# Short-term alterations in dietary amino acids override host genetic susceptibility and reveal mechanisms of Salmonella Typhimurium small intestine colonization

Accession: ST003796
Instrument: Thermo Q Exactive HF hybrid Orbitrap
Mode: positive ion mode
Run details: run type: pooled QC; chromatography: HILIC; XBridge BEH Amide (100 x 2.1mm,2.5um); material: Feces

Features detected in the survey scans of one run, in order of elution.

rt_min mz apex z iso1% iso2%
3.69 464.262 8.3e5 - - -
3.69 155.085 8.0e5 - - -
3.69 185.133 7.3e5 - - -
3.69 133.830 3.9e5 - - -
3.69 533.414 1.0e6 - - -
3.69 1042.608 4.3e5 - - -
3.70 133.101 4.2e5 - - -
3.70 126.022 1.7e6 - - -
3.70 133.582 1.0e6 - - -
3.70 211.148 7.2e5 - - -
3.71 223.148 4.8e5 - - -
3.71 185.096 4.4e5 - - -
3.71 1032.092 2.0e6 - - -
3.71 130.098 1.7e6 - - -
3.71 337.253 1.6e6 1 33 -
3.71 183.117 1.3e6 - - -
3.71 199.148 1.2e6 - - -
3.71 142.078 8.6e5 - - -
3.71 141.070 7.8e5 - - -
3.71 129.070 7.2e5 - - -
3.71 115.054 6.4e5 - - -
3.71 210.136 5.6e5 - - -
3.71 153.070 4.3e5 - - -
3.71 825.508 4.3e5 - - -
3.71 124.570 4.0e5 - - -
3.71 480.257 4.0e5 - - -
3.72 1049.119 2.9e6 - - -
3.72 114.619 2.5e6 - - -
3.72 133.579 1.6e6 - - -
3.72 114.730 1.5e6 - - -
3.72 159.117 9.3e5 - - -
3.72 116.510 7.9e5 - - -
3.72 119.085 7.7e5 - - -
3.72 258.144 3.9e5 - - -
3.73 116.622 5.0e5 - - -
3.74 516.254 8.1e5 - - -
3.74 516.345 8.0e5 - - -
3.74 538.332 4.5e5 - - -
3.74 257.893 4.3e5 - - -
3.75 533.250 1.1e6 - - -
3.75 1031.717 4.9e5 - - -
3.75 181.101 4.5e5 - - -
3.75 530.220 2.1e6 - - -
3.75 303.335 5.3e5 - - -
3.76 1042.607 4.9e5 - - -
3.77 464.275 9.6e5 - - -
3.77 536.457 1.3e6 - - -
3.78 129.072 6.3e5 - - -
3.78 531.214 3.9e5 - - -
3.78 483.276 4.8e5 - - -
3.80 104.102 2.4e6 - - -
3.80 533.561 4.3e5 - - -
3.81 480.259 3.8e5 - - -
3.82 316.223 1.5e6 - - -
3.82 103.838 1.2e6 - - -
3.82 104.100 1.4e6 - - -
3.83 427.291 8.4e5 - - -
3.84 364.223 6.1e5 - - -
3.84 104.087 1.1e6 - - -
3.85 105.113 1.4e6 - - -
3.85 539.285 4.9e5 - - -
3.86 114.066 4.9e5 - - -
3.86 207.207 6.1e5 - - -
3.87 532.313 1.2e6 - - -
3.87 342.239 5.5e5 - - -
3.87 104.378 1.2e6 - - -
3.88 105.104 3.1e6 - - -
3.88 265.155 1.4e6 - - -
3.88 336.138 1.1e6 - - -
3.88 166.073 3.8e5 - - -
3.88 298.115 1.2e6 - - -
3.88 218.139 6.6e5 - - -
3.89 126.066 5.9e5 - - -
3.90 512.344 7.0e5 - - -
3.90 782.457 4.9e5 - - -
3.90 103.838 2.1e6 - - -
3.90 104.377 1.9e6 - - -
3.90 514.284 6.8e5 - - -
3.90 530.217 4.6e5 - - -
3.90 104.112 2.0e6 1 11 -
3.91 557.302 7.1e5 - - -
3.91 773.944 3.9e5 - - -
3.92 746.462 8.0e5 - - -
3.92 782.959 4.7e5 - - -
3.92 401.276 4.6e5 - - -
3.92 497.305 4.2e5 - - -
3.92 518.304 2.9e6 - - -
3.93 502.324 7.5e5 - - -
3.93 556.298 2.5e6 - - -
3.94 74.096 2.1e6 - - -
3.94 562.360 5.9e5 - - -
3.94 783.460 3.9e5 - - -
3.95 129.072 4.5e5 - - -
3.95 561.357 1.3e6 - - -
3.95 634.409 8.7e5 - - -
3.95 615.354 6.2e5 - - -
3.96 374.276 4.7e5 - - -
3.96 619.410 4.5e5 - - -
3.96 160.133 2.1e6 1 12 -
3.97 614.351 2.0e6 - - -
